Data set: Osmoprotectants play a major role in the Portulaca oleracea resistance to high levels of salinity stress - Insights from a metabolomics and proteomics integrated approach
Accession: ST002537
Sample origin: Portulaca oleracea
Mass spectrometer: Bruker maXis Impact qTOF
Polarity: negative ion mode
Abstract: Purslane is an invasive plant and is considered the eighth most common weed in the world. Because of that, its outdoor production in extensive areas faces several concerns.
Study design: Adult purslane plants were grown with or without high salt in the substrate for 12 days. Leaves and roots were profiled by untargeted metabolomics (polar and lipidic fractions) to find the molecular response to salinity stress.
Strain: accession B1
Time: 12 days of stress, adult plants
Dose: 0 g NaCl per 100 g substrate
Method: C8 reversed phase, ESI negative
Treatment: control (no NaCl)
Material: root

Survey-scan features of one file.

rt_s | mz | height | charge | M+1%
651 | 175.0 | 6.8e2 | - | -
655 | 297.2 | 6.1e2 | - | -
658 | 190.9 | 5.5e2 | - | -
661 | 116.9 | 7.3e2 | - | -
662 | 190.9 | 6.0e2 | - | -
670 | 355.2 | 5.9e2 | - | -
672 | 355.2 | 5.9e2 | - | -
672 | 235.9 | 8.2e2 | - | -
678 | 175.0 | 5.7e2 | - | -
679 | 235.9 | 9.0e2 | - | -
695 | 242.2 | 2.6e3 | - | -
697 | 175.0 | 7.1e2 | - | -
698 | 235.9 | 8.6e2 | - | -
698 | 190.9 | 7.6e2 | - | -
707 | 175.0 | 7.2e2 | - | -
715 | 235.9 | 9.6e2 | - | -
715 | 190.9 | 7.8e2 | - | -
727 | 175.0 | 6.8e2 | - | -
730 | 146.9 | 6.0e2 | - | -
734 | 311.2 | 6.5e2 | - | -
735 | 175.0 | 7.5e2 | - | -
737 | 146.9 | 5.9e2 | - | -
739 | 175.0 | 7.5e2 | - | -
739 | 297.2 | 1.9e3 | - | -
744 | 190.9 | 6.9e2 | - | -
745 | 175.0 | 5.8e2 | - | -
753 | 221.1 | 7.2e2 | - | -
755 | 175.0 | 6.9e2 | - | -
761 | 235.9 | 7.3e2 | - | -
762 | 339.2 | 6.2e2 | - | -
768 | 190.9 | 8.2e2 | - | -
768 | 235.9 | 7.8e2 | - | -
779 | 175.0 | 8.2e2 | - | -
782 | 190.9 | 7.8e2 | - | -
782 | 235.9 | 7.3e2 | - | -
787 | 146.9 | 7.0e2 | - | -
789 | 235.9 | 5.6e2 | - | -
790 | 175.0 | 6.5e2 | - | -
794 | 421.1 | 9.7e2 | - | -
794 | 321.1 | 3.5e4 | 1 | 13
794 | 277.1 | 6.6e3 | 1 | 18
794 | 389.1 | 2.3e3 | - | -
795 | 165.0 | 6.4e2 | - | -
800 | 190.9 | 7.3e2 | - | -
802 | 117.9 | 7.4e2 | - | -
804 | 297.2 | 8.1e2 | - | -
805 | 312.2 | 5.8e2 | - | -
808 | 175.0 | 5.9e2 | - | -
814 | 309.2 | 1.3e3 | - | -
816 | 411.1 | 5.6e2 | - | -
817 | 149.0 | 7.4e2 | - | -
817 | 249.2 | 6.9e2 | - | -
817 | 389.1 | 1.8e3 | - | -
817 | 277.1 | 1.3e3 | - | -
817 | 321.1 | 2.9e4 | 1 | 16
820 | 192.9 | 5.7e2 | - | -
824 | 146.9 | 6.5e2 | - | -
829 | 114.9 | 6.2e2 | - | -
830 | 192.9 | 6.3e2 | - | -
830 | 190.9 | 5.5e2 | - | -
834 | 192.9 | 7.4e2 | - | -
835 | 311.2 | 2.0e4 | - | -
836 | 411.1 | 5.0e2 | - | -
838 | 313.2 | 1.1e3 | - | -
839 | 90.9 | 7.5e2 | - | -
841 | 312.2 | 3.6e3 | - | -
844 | 326.2 | 6.2e2 | - | -
844 | 89.0 | 6.0e2 | - | -
846 | 192.9 | 7.8e2 | - | -
846 | 379.2 | 1.3e3 | - | -
847 | 216.9 | 5.4e2 | - | -
847 | 297.2 | 7.1e2 | - | -
851 | 323.1 | 2.6e3 | - | -
852 | 462.1 | 7.6e2 | - | -
852 | 427.1 | 8.6e2 | - | -
853 | 665.3 | 2.1e3 | - | -
853 | 277.1 | 7.1e4 | 1 | 14
853 | 321.1 | 2.4e5 | 1 | 14
853 | 421.1 | 8.1e3 | 1 | 23
853 | 411.1 | 1.4e3 | - | -
853 | 121.0 | 1.0e3 | - | -
854 | 666.3 | 7.9e2 | - | -
854 | 461.1 | 1.3e3 | - | -
855 | 389.1 | 1.6e3 | - | -
856 | 114.9 | 7.5e2 | - | -
857 | 340.2 | 5.4e2 | - | -
858 | 216.9 | 6.2e2 | - | -
860 | 146.9 | 5.4e2 | - | -
860 | 89.0 | 5.6e2 | - | -
869 | 216.9 | 5.6e2 | - | -
870 | 146.9 | 6.9e2 | - | -
871 | 313.2 | 8.6e2 | - | -
872 | 90.9 | 1.0e3 | - | -
873 | 379.2 | 1.1e3 | - | -
875 | 326.2 | 5.4e2 | - | -
875 | 192.9 | 1.1e3 | - | -
875 | 216.9 | 5.0e2 | - | -
878 | 146.9 | 7.4e2 | - | -
881 | 291.2 | 2.9e3 | - | -
881 | 359.1 | 6.3e2 | - | -
886 | 256.8 | 5.8e2 | - | -
886 | 353.2 | 8.4e2 | - | -
886 | 113.9 | 5.2e2 | - | -
890 | 100.9 | 6.4e2 | - | -
890 | 379.2 | 6.0e2 | - | -
891 | 146.9 | 8.0e2 | - | -
892 | 118.9 | 6.5e2 | - | -
893 | 407.2 | 6.7e2 | - | -
894 | 216.9 | 6.2e2 | - | -
895 | 184.9 | 6.2e2 | - | -
895 | 277.1 | 3.3e3 | - | -
897 | 118.9 | 7.7e2 | - | -
898 | 114.9 | 9.2e2 | - | -
899 | 256.8 | 6.6e2 | - | -
900 | 445.1 | 1.1e3 | - | -
900 | 373.2 | 5.5e3 | 1 | 21
901 | 305.2 | 4.1e4 | 1 | 15
901 | 90.9 | 8.6e2 | - | -
902 | 118.9 | 6.9e2 | - | -
904 | 216.9 | 6.8e2 | - | -
908 | 256.8 | 5.9e2 | - | -
909 | 145.9 | 5.4e2 | - | -
910 | 249.0 | 7.7e2 | - | -
911 | 184.9 | 8.1e2 | - | -
911 | 165.0 | 6.0e2 | - | -
913 | 299.3 | 9.0e2 | - | -
914 | 319.2 | 2.5e3 | - | -
914 | 341.2 | 7.6e2 | - | -
915 | 116.9 | 2.2e4 | - | -
915 | 320.2 | 7.9e2 | - | -
918 | 341.2 | 6.0e2 | - | -
920 | 117.9 | 2.3e3 | - | -
920 | 181.0 | 5.6e2 | - | -
921 | 339.2 | 1.0e4 | - | -
924 | 200.9 | 6.6e2 | - | -
927 | 118.9 | 8.0e2 | - | -
927 | 434.3 | 6.6e2 | - | -
929 | 113.9 | 1.8e3 | - | -
930 | 340.2 | 1.9e3 | - | -
932 | 100.9 | 2.1e3 | - | -
932 | 505.3 | 5.7e2 | - | -
933 | 312.8 | 6.7e2 | - | -
933 | 146.9 | 6.6e2 | - | -
934 | 118.9 | 8.4e2 | - | -
935 | 132.9 | 3.1e3 | - | -
935 | 114.9 | 1.1e3 | - | -
935 | 160.9 | 6.7e2 | - | -
938 | 145.9 | 1.1e3 | - | -
939 | 115.9 | 4.7e4 | - | -
940 | 200.9 | 8.1e2 | - | -
940 | 118.9 | 6.0e2 | - | -
940 | 265.1 | 5.5e2 | - | -
942 | 99.9 | 9.0e3 | - | -
943 | 433.3 | 2.1e3 | - | -
944 | 144.9 | 7.7e3 | - | -
945 | 312.8 | 7.9e2 | - | -
945 | 121.0 | 7.8e2 | - | -
945 | 316.9 | 6.0e2 | - | -
946 | 118.9 | 6.1e2 | - | -
947 | 409.2 | 1.1e3 | - | -
947 | 455.3 | 1.3e3 | - | -
948 | 181.0 | 1.3e3 | - | -
948 | 305.2 | 6.8e2 | - | -
949 | 212.9 | 9.1e2 | - | -
949 | 379.2 | 8.1e2 | - | -
950 | 160.9 | 8.5e2 | - | -
956 | 121.0 | 6.6e2 | - | -
957 | 160.9 | 6.6e2 | - | -
957 | 397.2 | 9.0e2 | - | -
958 | 379.2 | 7.9e2 | - | -
959 | 114.9 | 6.0e2 | - | -
959 | 265.1 | 5.3e2 | - | -
963 | 294.2 | 1.2e3 | - | -
964 | 157.0 | 6.4e2 | - | -
964 | 361.2 | 6.4e2 | - | -
965 | 421.2 | 2.4e3 | - | -
967 | 322.1 | 1.1e3 | - | -
968 | 293.2 | 6.7e3 | - | -
970 | 84.0 | 1.3e3 | - | -
970 | 265.1 | 9.2e2 | - | -
971 | 165.0 | 1.3e3 | - | -
971 | 305.2 | 6.2e2 | - | -
972 | 361.2 | 7.7e2 | - | -
973 | 323.2 | 9.9e2 | - | -
976 | 316.9 | 6.0e2 | - | -
976 | 160.9 | 7.0e2 | - | -
977 | 265.1 | 7.2e2 | - | -
977 | 212.9 | 6.2e2 | - | -
978 | 501.3 | 5.6e2 | - | -
978 | 367.3 | 8.8e2 | - | -
979 | 103.0 | 7.3e2 | - | -
980 | 157.0 | 5.8e2 | - | -
981 | 407.2 | 1.4e3 | - | -
983 | 341.2 | 6.0e2 | - | -
984 | 89.0 | 2.8e3 | - | -
986 | 379.2 | 8.5e2 | - | -
986 | 441.3 | 5.9e2 | - | -
986 | 316.9 | 7.5e2 | - | -
989 | 394.2 | 7.2e2 | - | -
991 | 316.9 | 6.7e2 | - | -
991 | 130.0 | 5.2e2 | - | -
991 | 121.0 | 8.2e2 | - | -
993 | 433.3 | 1.6e4 | - | -
999 | 491.2 | 6.9e2 | - | -
999 | 433.3 | 4.6e4 | - | -
1000 | 293.2 | 7.2e2 | - | -
1000 | 99.9 | 4.5e3 | - | -
1000 | 100.9 | 1.0e3 | - | -
1001 | 517.2 | 1.5e3 | - | -
1002 | 569.2 | 1.1e3 | - | -
1003 | 433.3 | 7.2e4 | 1 | 20
1003 | 501.2 | 9.9e3 | 1 | 24
1003 | 518.2 | 9.5e2 | - | -
1003 | 506.3 | 7.5e2 | - | -
1007 | 325.2 | 4.3e4 | 1 | 14
1008 | 293.2 | 6.7e2 | - | -
1010 | 383.1 | 5.6e2 | - | -
1010 | 394.2 | 1.2e3 | - | -
1011 | 327.2 | 1.8e3 | - | -
1012 | 297.2 | 2.1e3 | - | -
1014 | 379.2 | 9.8e2 | - | -
1016 | 393.2 | 6.1e3 | - | -
1017 | 520.9 | 7.1e2 | - | -
1017 | 461.2 | 9.9e2 | - | -
1017 | 249.0 | 8.0e3 | - | -
1017 | 316.9 | 5.2e3 | - | -
1017 | 384.9 | 2.1e3 | - | -
1017 | 452.9 | 1.2e3 | - | -
1017 | 238.9 | 7.5e2 | - | -
1017 | 212.9 | 6.1e2 | - | -
1017 | 306.9 | 6.0e2 | - | -
1018 | 157.0 | 8.3e2 | - | -
1018 | 117.9 | 6.0e2 | - | -
1018 | 181.0 | 3.9e3 | - | -
1018 | 536.9 | 7.8e2 | - | -
1019 | 552.9 | 7.8e2 | - | -
1019 | 434.3 | 5.1e2 | - | -
1019 | 400.9 | 2.1e3 | - | -
1020 | 468.9 | 1.3e3 | - | -
1020 | 113.0 | 2.0e4 | - | -
1021 | 484.9 | 1.2e3 | - | -
1021 | 500.8 | 7.5e2 | - | -
1022 | 332.9 | 3.2e3 | - | -
1022 | 416.9 | 1.5e3 | - | -
1022 | 264.9 | 3.9e3 | - | -
1022 | 432.9 | 1.1e3 | - | -
1023 | 348.9 | 2.3e3 | - | -
1023 | 280.9 | 1.8e3 | - | -
1023 | 103.0 | 1.1e3 | - | -
1023 | 364.9 | 8.7e2 | - | -
1023 | 322.9 | 7.3e2 | - | -
1023 | 254.9 | 6.7e2 | - | -
1023 | 129.0 | 3.2e3 | - | -
1023 | 196.9 | 1.5e3 | - | -
1024 | 409.1 | 1.6e3 | - | -
1024 | 333.1 | 1.5e3 | - | -
1024 | 379.2 | 9.5e2 | - | -
1025 | 407.2 | 7.3e2 | - | -
1025 | 130.0 | 2.0e3 | - | -
1025 | 325.2 | 4.0e4 | 1 | 15
1025 | 311.2 | 6.7e3 | - | -
1025 | 297.1 | 4.2e3 | - | -
1025 | 394.2 | 1.1e3 | - | -
1025 | 340.2 | 1.1e3 | - | -
1025 | 84.0 | 8.8e2 | - | -
1026 | 265.1 | 1.2e4 | 1 | 15
1026 | 277.1 | 7.7e2 | - | -
1026 | 231.9 | 1.8e3 | - | -
1026 | 323.9 | 1.6e3 | - | -
1026 | 187.9 | 1.2e3 | - | -
1026 | 92.9 | 1.1e3 | - | -
1027 | 340.9 | 8.2e3 | - | -
1027 | 342.9 | 5.1e3 | - | -
1027 | 192.9 | 5.0e3 | - | -
1027 | 90.9 | 2.1e3 | - | -
1027 | 344.9 | 2.0e3 | - | -
1027 | 194.9 | 1.8e3 | - | -
1027 | 490.8 | 1.7e3 | - | -
1027 | 488.8 | 1.6e3 | - | -
1027 | 330.8 | 1.4e3 | - | -
1027 | 146.9 | 1.4e3 | - | -
1027 | 322.9 | 1.4e3 | - | -
1027 | 337.9 | 1.2e3 | - | -
1027 | 182.9 | 1.0e3 | - | -
1027 | 175.0 | 1.9e3 | - | -
1027 | 189.9 | 1.3e3 | - | -
1028 | 179.0 | 1.1e3 | - | -
1028 | 235.9 | 8.6e2 | - | -
1031 | 180.9 | 2.6e3 | - | -
1031 | 197.9 | 9.1e2 | - | -
1032 | 172.9 | 9.1e2 | - | -
1032 | 123.9 | 6.6e2 | - | -
1032 | 170.9 | 1.1e3 | - | -
1032 | 328.8 | 8.2e2 | - | -
1033 | 146.9 | 2.5e3 | - | -
1035 | 326.8 | 1.2e3 | - | -
1035 | 498.8 | 1.0e3 | - | -
1035 | 317.9 | 6.5e2 | - | -
1036 | 336.9 | 2.3e3 | - | -
1036 | 171.9 | 1.4e3 | - | -
1036 | 338.9 | 7.8e2 | - | -
1036 | 190.9 | 5.4e3 | - | -
1036 | 453.8 | 7.5e2 | - | -
1036 | 102.9 | 1.3e3 | - | -
1036 | 207.9 | 1.2e3 | - | -
1037 | 352.9 | 1.1e3 | - | -
1038 | 172.9 | 8.0e2 | - | -
1038 | 162.8 | 1.5e3 | - | -
1038 | 205.8 | 9.9e2 | - | -
1039 | 160.8 | 2.0e3 | - | -
1039 | 157.9 | 1.3e3 | - | -
1039 | 127.9 | 6.6e2 | - | -
1039 | 197.8 | 1.6e3 | - | -
1039 | 125.9 | 9.1e2 | - | -
1039 | 170.9 | 1.2e3 | - | -
1040 | 163.8 | 8.4e2 | - | -
1040 | 215.9 | 7.4e2 | - | -
1042 | 144.9 | 1.9e3 | - | -
1042 | 116.9 | 6.7e3 | 1 | 13
1042 | 115.9 | 2.2e3 | - | -
1043 | 99.9 | 8.1e2 | - | -
1044 | 225.9 | 7.5e2 | - | -
1046 | 326.8 | 1.0e3 | - | -
1047 | 352.9 | 2.2e3 | - | -
1047 | 469.8 | 1.3e3 | - | -
1048 | 207.0 | 7.2e2 | - | -
1049 | 190.9 | 5.0e3 | - | -
1049 | 103.9 | 1.2e3 | - | -
1049 | 87.9 | 5.2e2 | - | -
1050 | 171.9 | 9.1e2 | - | -
1050 | 453.8 | 7.9e2 | - | -
1050 | 336.9 | 2.9e3 | - | -
1050 | 182.9 | 7.2e2 | - | -
1051 | 317.9 | 7.4e2 | - | -
1051 | 307.9 | 1.7e3 | - | -
1052 | 207.0 | 6.4e2 | - | -
1053 | 235.9 | 2.3e3 | - | -
1055 | 262.9 | 8.7e2 | - | -
1055 | 498.8 | 1.5e3 | - | -
1059 | 262.9 | 7.9e2 | - | -
1060 | 113.0 | 8.0e2 | - | -
1062 | 207.0 | 6.4e2 | - | -
1063 | 453.8 | 5.2e2 | - | -
1065 | 113.0 | 7.1e2 | - | -
1070 | 113.0 | 7.2e2 | - | -
1073 | 102.9 | 6.0e2 | - | -
1077 | 103.9 | 7.1e2 | - | -
1077 | 180.9 | 8.2e2 | - | -
1083 | 207.0 | 8.8e2 | - | -
1093 | 180.9 | 6.9e2 | - | -
1094 | 207.0 | 6.3e2 | - | -
1104 | 207.0 | 5.8e2 | - | -
1119 | 207.0 | 7.0e2 | - | -
1120 | 146.9 | 6.1e2 | - | -
1126 | 207.0 | 5.4e2 | - | -
1145 | 235.9 | 7.0e2 | - | -
1149 | 207.0 | 5.5e2 | - | -
1154 | 190.9 | 6.2e2 | - | -
1155 | 235.9 | 6.4e2 | - | -
1159 | 190.9 | 6.4e2 | - | -
1165 | 235.9 | 6.2e2 | - | -
1186 | 235.9 | 6.2e2 | - | -
